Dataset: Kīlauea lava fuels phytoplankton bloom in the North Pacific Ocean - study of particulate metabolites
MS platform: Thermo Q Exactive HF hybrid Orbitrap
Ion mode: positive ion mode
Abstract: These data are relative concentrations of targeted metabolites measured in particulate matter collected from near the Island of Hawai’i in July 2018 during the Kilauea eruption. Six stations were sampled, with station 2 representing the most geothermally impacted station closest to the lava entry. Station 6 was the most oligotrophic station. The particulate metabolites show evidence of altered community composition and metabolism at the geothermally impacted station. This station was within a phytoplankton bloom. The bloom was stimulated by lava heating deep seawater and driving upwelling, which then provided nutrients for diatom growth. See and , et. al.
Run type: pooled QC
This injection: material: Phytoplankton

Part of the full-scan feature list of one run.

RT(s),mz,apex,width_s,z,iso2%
527,94.0656,1.9e5,150,-,-
527,167.0703,5.2e4,16,-,-
527,229.1798,4.2e4,3,-,-
527,115.0591,3.6e4,8,-,-
528,195.1016,1.5e5,16,-,-
528,335.8595,3.3e4,10,-,-
529,102.0880,1.6e5,5,-,-
529,214.2538,6.6e4,4,-,-
529,269.2109,6.0e4,4,-,-
529,213.1848,4.7e4,5,-,-
529,134.0964,3.1e4,13,-,-
529,101.9803,1.8e5,3,-,-
529,146.8865,3.7e4,11,-,-
529,274.0895,3.7e4,15,-,-
530,195.0506,4.3e4,13,-,-
530,213.9269,3.5e4,6,-,-
531,152.0357,9.1e4,69,-,-
531,109.9604,3.6e4,6,-,-
531,110.0603,3.2e4,22,-,-
531,95.0443,3.6e5,39,-,-
531,186.1852,8.9e4,5,-,-
531,129.5357,4.5e4,15,-,-
531,147.0077,4.2e4,43,-,-
531,304.6904,3.4e4,18,-,-
532,104.0091,5.6e4,95,-,-
533,110.0810,4.8e4,6,-,-
533,139.1042,4.2e4,6,-,-
533,112.0507,3.4e4,18,-,-
533,189.0646,4.3e4,8,-,-
534,295.1904,5.9e5,3,1,-
534,277.1798,4.7e5,3,1,-
534,130.0080,2.3e5,2,-,-
534,358.2588,9.7e4,3,-,-
534,230.2478,9.2e4,4,-,-
534,335.1827,8.1e4,3,-,-
534,313.2009,6.9e4,3,-,-
534,249.1849,6.9e4,3,-,-
534,137.0597,5.5e4,3,-,-
534,90.0088,4.3e4,4,-,-
535,217.1042,4.3e4,3,-,-
535,267.1590,8.5e4,3,-,-
536,183.9449,3.9e4,76,-,-
536,102.0917,9.4e4,13,-,-
536,93.0452,3.5e4,12,-,-
536,109.0651,3.4e4,29,-,-
536,113.5177,3.4e4,41,-,-
536,299.2003,3.3e4,6,-,-
536,100.0761,4.8e5,3,-,-
536,102.0881,1.2e5,3,-,-
536,98.0605,3.1e4,13,-,-
537,102.0891,1.0e5,4,-,-
537,101.9808,9.9e4,2,-,-
537,309.1696,5.0e4,2,-,-
537,122.6197,4.9e4,8,-,-
537,145.0753,4.7e4,8,-,-
537,122.4768,4.7e4,5,-,-
537,214.2556,4.3e4,3,-,-
537,92.0374,2.4e5,40,-,-
537,307.2266,7.7e4,3,-,-
537,244.2272,7.4e4,4,-,-
537,124.9564,3.8e4,10,-,-
538,267.1955,7.2e4,5,-,-
538,102.3010,3.3e4,4,-,-
538,133.5301,3.2e4,9,-,-
538,193.1026,2.3e5,3,-,-
538,359.2427,2.0e5,3,-,-
538,136.0999,7.4e4,3,-,-
538,251.1277,3.7e4,5,-,-
538,90.0089,3.6e4,4,-,-
538,101.7685,3.1e4,13,-,-
538,119.0856,3.1e4,10,-,-
539,315.1905,6.8e5,3,1,-
539,313.1787,2.0e5,3,-,-
539,134.0903,1.3e5,3,-,-
539,231.1379,1.1e5,3,-,-
539,360.2481,9.1e4,3,-,-
539,311.1852,9.0e4,3,-,-
539,249.1484,7.2e4,5,-,-
539,164.1008,5.1e4,3,-,-
539,713.0666,4.3e4,36,-,-
539,355.1748,4.2e4,5,-,-
539,213.0183,4.0e4,37,-,-
539,213.9223,3.1e4,5,-,-
540,130.0080,2.3e5,49,-,-
540,307.0964,9.3e4,3,-,-
540,221.0767,1.0e5,10,-,-
540,153.1274,4.5e4,73,-,-
541,143.0108,3.0e5,354,-,-
541,207.1744,4.0e4,2,-,-
541,102.0878,1.4e5,6,-,-
541,155.9872,6.0e4,29,-,-
541,269.2108,4.4e4,2,-,-
541,197.1536,3.5e4,49,-,-
542,125.0451,5.5e4,10,-,-
542,99.0141,5.2e4,12,-,-
542,111.0237,4.0e4,40,-,-
542,122.4757,8.6e4,5,-,-
542,139.1050,3.8e4,10,-,-
542,154.8886,3.5e4,9,-,-
543,274.0340,2.9e5,3,1,-
543,101.9798,1.7e5,3,-,-
543,274.5171,1.3e5,5,-,-
543,291.1221,9.8e4,3,-,-
543,144.8900,8.4e4,4,-,-
543,109.9595,7.2e4,7,-,-
543,138.9315,7.1e4,4,-,-
543,213.9249,5.8e4,9,3,-
543,166.8991,5.1e4,5,-,-
543,92.5228,4.4e4,55,-,-
543,146.8863,3.4e4,7,-,-
543,112.0507,3.1e4,29,-,-
544,111.5411,5.4e5,53,-,-
544,157.0284,2.8e5,400,-,-
544,274.5091,2.2e5,3,-,-
544,256.2637,7.6e4,4,-,-
544,292.9592,7.1e4,78,-,-
544,145.0727,6.2e4,7,-,-
544,214.2524,5.9e4,7,-,-
544,318.2812,5.8e4,4,-,-
544,139.1030,5.5e4,7,-,-
544,110.0808,5.3e4,13,-,-
544,149.9879,4.8e4,5,-,-
544,711.0694,4.3e4,8,-,-
544,112.0375,4.2e4,19,-,-
544,99.0556,3.9e4,37,-,-
544,92.0374,2.7e5,12,-,-
544,113.0359,1.9e5,27,-,-
544,273.1042,9.6e4,3,-,-
544,111.5378,9.5e4,10,-,-
544,296.2555,4.9e4,3,-,-
544,183.0336,3.3e4,22,-,-
545,102.5329,4.1e5,484,-,-
545,275.4506,1.0e5,3,-,-
545,101.9845,9.5e4,52,-,-
545,146.5185,5.1e4,8,-,-
545,101.7686,4.1e4,21,-,-
545,115.5574,3.6e4,15,-,-
545,131.5335,4.9e5,3,-,-
545,95.0443,3.3e5,17,-,-
545,132.0352,6.2e4,25,-,-
545,118.0472,3.7e4,15,-,-
545,119.0856,3.1e4,8,-,-
546,112.0182,3.8e5,40,-,-
546,186.2216,1.4e5,5,-,-
546,183.0098,7.9e4,10,-,-
546,131.0350,7.1e4,9,-,-
546,99.0140,6.1e4,5,-,-
546,90.0088,5.4e4,3,-,-
546,211.9883,4.4e4,3,-,-
546,180.5436,3.9e4,9,-,-
546,200.0124,3.7e4,13,-,-
546,182.0274,3.6e4,76,-,-
546,163.0752,3.2e4,10,-,-
547,265.1800,3.4e4,2,-,-
547,225.0294,2.4e5,447,-,-
547,208.6145,5.6e4,3,-,-
547,129.5357,3.8e4,14,-,-
547,196.1516,3.7e4,14,-,-
547,189.0646,3.6e4,12,-,-
548,272.2219,2.2e5,3,-,-
548,209.1900,1.6e5,4,-,-
548,421.3172,1.3e5,3,1,-
548,254.2113,1.3e5,3,-,-
548,255.1953,7.3e4,2,-,-
548,309.1693,5.9e4,3,-,-
548,382.0564,3.6e4,3,-,-
548,393.2859,6.4e5,3,1,-
548,376.2594,6.0e5,3,1,-
548,398.2414,7.1e4,2,-,-
548,181.0714,3.7e4,19,-,-
548,282.8567,3.3e4,17,-,-
548,191.1793,3.3e4,4,-,-
549,100.0761,5.2e5,22,-,-
549,112.0182,2.7e5,2,-,-
549,274.0895,5.0e4,6,-,-
549,90.0088,3.6e4,4,-,-
549,104.0306,6.2e5,250,-,-
549,160.0227,3.7e4,46,-,-
549,227.2004,6.5e4,9,-,-
550,125.0449,4.2e4,6,-,-
550,304.6904,4.1e4,10,-,-
550,112.5200,3.6e4,15,-,-
550,95.0496,2.5e5,23,-,-
551,262.0495,3.9e4,50,-,-
551,310.8622,3.1e4,13,-,-
552,102.0891,1.2e5,3,-,-
552,297.2058,5.1e4,3,-,-
552,279.1955,3.4e4,3,-,-
552,125.0598,3.2e4,3,-,-
552,269.2111,3.1e4,3,-,-
552,318.3003,5.8e5,4,1,-
552,145.0751,6.0e4,4,-,-
552,122.6197,5.9e4,4,-,-
552,214.2569,5.6e4,4,-,-
552,139.1052,4.8e4,4,-,-
552,90.0082,3.9e4,4,-,-
552,414.2848,3.4e4,3,-,-
553,102.0876,1.7e5,3,-,-
553,101.9797,1.6e5,4,-,-
553,122.6178,8.7e4,3,-,-
